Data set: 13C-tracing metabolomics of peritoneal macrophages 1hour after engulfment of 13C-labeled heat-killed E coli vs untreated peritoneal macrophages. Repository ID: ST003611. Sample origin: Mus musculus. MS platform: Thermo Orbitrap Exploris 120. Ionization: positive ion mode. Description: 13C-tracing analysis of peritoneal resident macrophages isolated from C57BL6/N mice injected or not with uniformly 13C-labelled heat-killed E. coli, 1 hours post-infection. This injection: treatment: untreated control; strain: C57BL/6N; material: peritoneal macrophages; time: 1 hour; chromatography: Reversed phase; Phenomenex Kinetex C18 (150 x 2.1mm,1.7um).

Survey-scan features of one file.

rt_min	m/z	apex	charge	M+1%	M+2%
2.16	76.605	1.5e5	-	-	-
2.16	375.752	1.3e5	-	-	-
2.17	239.149	5.3e5	-	-	-
2.17	71.163	2.3e5	-	-	-
2.17	668.495	2.2e5	1	51	-
2.17	71.714	2.1e5	-	-	-
2.17	727.509	1.6e5	-	-	-
2.17	457.314	9.0e4	-	-	-
2.17	71.274	7.5e4	-	-	-
2.17	112.520	5.7e4	-	-	-
2.17	191.143	9.6e5	1	13	-
2.17	153.113	3.5e5	-	-	-
2.17	624.468	3.2e5	1	31	-
2.17	66.271	2.6e5	-	-	-
2.17	155.129	2.4e5	-	-	-
2.17	66.822	2.1e5	-	-	-
2.17	99.014	1.1e5	-	-	-
2.17	790.576	1.0e5	-	-	-
2.17	742.573	9.9e4	-	-	-
2.17	544.406	9.5e4	-	-	-
2.17	701.493	9.1e4	-	-	-
2.17	452.358	8.8e4	-	-	-
2.17	857.586	8.2e4	-	-	-
2.17	66.383	7.8e4	-	-	-
2.17	140.068	7.2e4	-	-	-
2.17	496.385	6.6e4	-	-	-
2.18	235.133	1.8e5	-	-	-
2.18	500.379	1.2e5	-	-	-
2.18	257.115	9.0e4	-	-	-
2.18	573.340	8.1e4	-	-	-
2.18	295.190	7.7e4	-	-	-
2.18	183.080	6.8e5	-	-	-
2.18	126.103	5.9e5	-	-	-
2.18	111.092	4.4e5	-	-	-
2.18	195.123	4.2e5	-	-	-
2.18	580.442	3.6e5	1	31	-
2.18	536.416	3.5e5	1	32	-
2.18	239.128	1.8e5	-	-	-
2.18	191.179	1.3e5	-	-	-
2.18	279.232	1.2e5	-	-	-
2.18	111.522	1.1e5	-	-	-
2.18	240.152	7.4e4	-	-	-
2.18	197.190	7.2e4	-	-	-
2.18	203.143	6.5e4	-	-	-
2.18	131.974	5.7e4	-	-	-
2.19	385.379	5.6e5	1	29	-
2.19	337.105	3.4e5	-	-	-
2.19	337.235	3.4e5	-	-	-
2.19	492.390	3.2e5	1	39	-
2.19	285.206	2.6e5	-	-	-
2.19	322.272	2.0e5	-	-	-
2.19	816.589	1.5e5	-	-	-
2.19	288.253	1.5e5	-	-	-
2.19	412.327	1.4e5	-	-	-
2.19	456.353	1.4e5	-	-	-
2.19	341.269	1.3e5	-	-	-
2.19	332.280	1.3e5	-	-	-
2.19	217.122	1.1e5	-	-	-
2.19	180.081	1.0e5	-	-	-
2.19	321.240	9.1e4	-	-	-
2.19	771.070	8.3e4	-	-	-
2.19	241.216	8.0e4	-	-	-
2.19	121.966	6.5e4	-	-	-
2.19	307.188	1.2e6	1	17	-
2.19	381.261	1.0e6	1	20	-
2.19	376.306	8.8e5	1	24	-
2.19	302.233	4.4e5	1	17	-
2.19	448.363	3.0e5	1	24	-
2.19	404.337	2.0e5	-	-	-
2.19	283.263	1.9e5	-	-	-
2.19	151.096	1.5e5	-	-	-
2.19	227.201	1.5e5	-	-	-
2.19	249.182	1.4e5	-	-	-
2.19	329.230	1.3e5	-	-	-
2.19	417.282	1.2e5	-	-	-
2.19	373.256	1.1e5	-	-	-
2.19	253.216	9.5e4	-	-	-
2.19	529.313	8.7e4	-	-	-
2.19	165.139	8.2e4	-	-	-
2.19	554.394	7.2e4	-	-	-
2.19	330.264	6.2e4	-	-	-
2.19	758.606	5.6e4	-	-	-
2.20	611.185	1.2e5	-	-	-
2.20	129.128	1.1e5	-	-	-
2.20	703.509	8.2e4	-	-	-
2.20	125.071	8.1e4	-	-	-
2.20	327.271	1.4e5	-	-	-
2.20	393.321	5.1e4	-	-	-
2.20	428.374	7.3e5	1	33	-
2.20	263.237	2.7e5	-	-	-
2.20	361.233	1.8e5	-	-	-
2.20	339.251	1.4e5	-	-	-
2.20	227.124	1.2e5	-	-	-
2.20	705.986	1.1e5	-	-	-
2.20	412.215	1.0e5	-	-	-
2.20	224.988	5.5e4	-	-	-
2.21	281.248	1.2e6	1	17	-
2.21	209.154	5.1e5	1	16	-
2.21	360.363	5.0e5	1	27	-
2.21	317.269	3.4e5	-	-	-
2.21	795.575	1.7e5	-	-	-
2.21	729.563	1.4e5	-	-	-
2.21	676.547	1.4e5	-	-	-
2.21	743.543	1.3e5	-	-	-
2.21	111.117	1.2e5	-	-	-
2.21	111.522	1.1e5	-	-	-
2.21	213.221	1.1e5	-	-	-
2.21	408.258	1.0e5	-	-	-
2.21	206.611	9.9e4	-	-	-
2.21	253.253	9.0e4	-	-	-
2.21	496.340	8.1e4	-	-	-
2.21	764.632	7.5e4	-	-	-
2.21	338.342	5.1e4	-	-	-
2.21	193.122	1.0e6	1	13	-
2.21	149.060	6.7e5	-	-	-
2.21	201.185	2.7e5	-	-	-
2.21	231.232	2.3e5	-	-	-
2.21	199.169	2.1e5	-	-	-
2.21	792.553	1.7e5	-	-	-
2.21	95.049	1.5e5	-	-	-
2.21	121.029	1.3e5	-	-	-
2.21	429.319	1.3e5	-	-	-
2.21	406.748	9.3e4	-	-	-
2.21	291.193	8.2e4	-	-	-
2.21	123.081	8.1e4	-	-	-
2.21	691.511	7.5e4	-	-	-
2.21	758.062	7.3e4	-	-	-
2.21	858.599	7.0e4	-	-	-
2.21	333.204	6.5e4	-	-	-
2.21	88.509	6.4e4	-	-	-
2.21	211.169	5.6e4	-	-	-
2.22	776.560	5.4e5	1	48	-
2.22	770.569	2.2e5	-	-	-
2.22	182.009	1.9e5	-	-	-
2.22	149.023	1.6e5	-	-	-
2.22	745.558	1.4e5	-	-	-
2.22	279.159	1.4e5	-	-	-
2.22	385.274	1.0e5	-	-	-
2.22	385.293	9.0e4	-	-	-
2.22	431.756	6.6e4	-	-	-
2.22	473.345	6.1e4	-	-	-
2.22	692.559	6.1e4	-	-	-
2.22	763.532	5.8e4	-	-	-
2.22	83.394	5.5e4	-	-	-
2.22	90.410	4.9e4	-	-	-
2.22	99.056	1.2e6	-	-	-
2.22	113.071	1.1e6	-	-	-
2.22	87.092	1.0e6	-	-	-
2.22	101.071	9.3e5	-	-	-
2.22	126.103	9.0e5	-	-	-
2.22	128.118	8.7e5	-	-	-
2.22	97.076	5.9e5	-	-	-
2.22	112.087	5.3e5	-	-	-
2.22	101.035	5.1e5	-	-	-
2.22	140.082	3.8e5	-	-	-
2.22	122.071	3.2e5	-	-	-
2.22	163.098	3.2e5	-	-	-
2.22	99.092	2.3e5	-	-	-
2.22	138.103	2.1e5	-	-	-
2.22	136.087	1.9e5	-	-	-
2.22	103.087	1.8e5	-	-	-
2.22	129.066	1.5e5	-	-	-
2.22	95.061	1.4e5	-	-	-
2.22	782.062	7.4e4	-	-	-
2.22	762.545	6.5e4	-	-	-
2.22	199.180	6.0e4	-	-	-
2.22	622.408	5.8e4	-	-	-
2.22	394.242	5.4e4	-	-	-
2.23	111.092	6.0e5	-	-	-
2.23	153.114	4.9e5	-	-	-
2.23	151.098	2.8e5	-	-	-
2.23	728.559	2.7e5	-	-	-
2.23	179.093	2.1e5	-	-	-
2.23	161.082	1.9e5	-	-	-
2.23	205.159	1.7e5	-	-	-
2.23	149.082	1.6e5	-	-	-
2.23	178.109	1.3e5	-	-	-
2.23	115.087	1.2e5	-	-	-
2.23	194.140	1.1e5	-	-	-
2.23	152.118	1.1e5	-	-	-
2.23	109.076	9.2e4	-	-	-
2.23	717.527	9.2e4	-	-	-
2.23	180.124	9.0e4	-	-	-
2.23	177.114	8.2e4	-	-	-
2.23	741.560	7.7e4	-	-	-
2.23	857.587	5.9e4	-	-	-
2.23	789.548	5.5e4	-	-	-
2.23	634.372	5.0e4	-	-	-
2.23	726.505	3.9e5	-	-	-
2.23	772.526	1.8e5	1	56	-
2.23	828.553	1.6e5	1	52	-
2.23	510.356	1.1e5	-	-	-
2.23	817.592	9.3e4	-	-	-
2.23	197.190	5.5e4	-	-	-
2.23	701.493	5.3e4	-	-	-
2.24	186.185	1.2e5	-	-	-
2.24	681.997	1.2e5	-	-	-
2.24	610.184	2.2e5	-	-	-
2.24	164.083	2.0e5	-	-	-
2.24	683.973	1.5e5	2	75	-
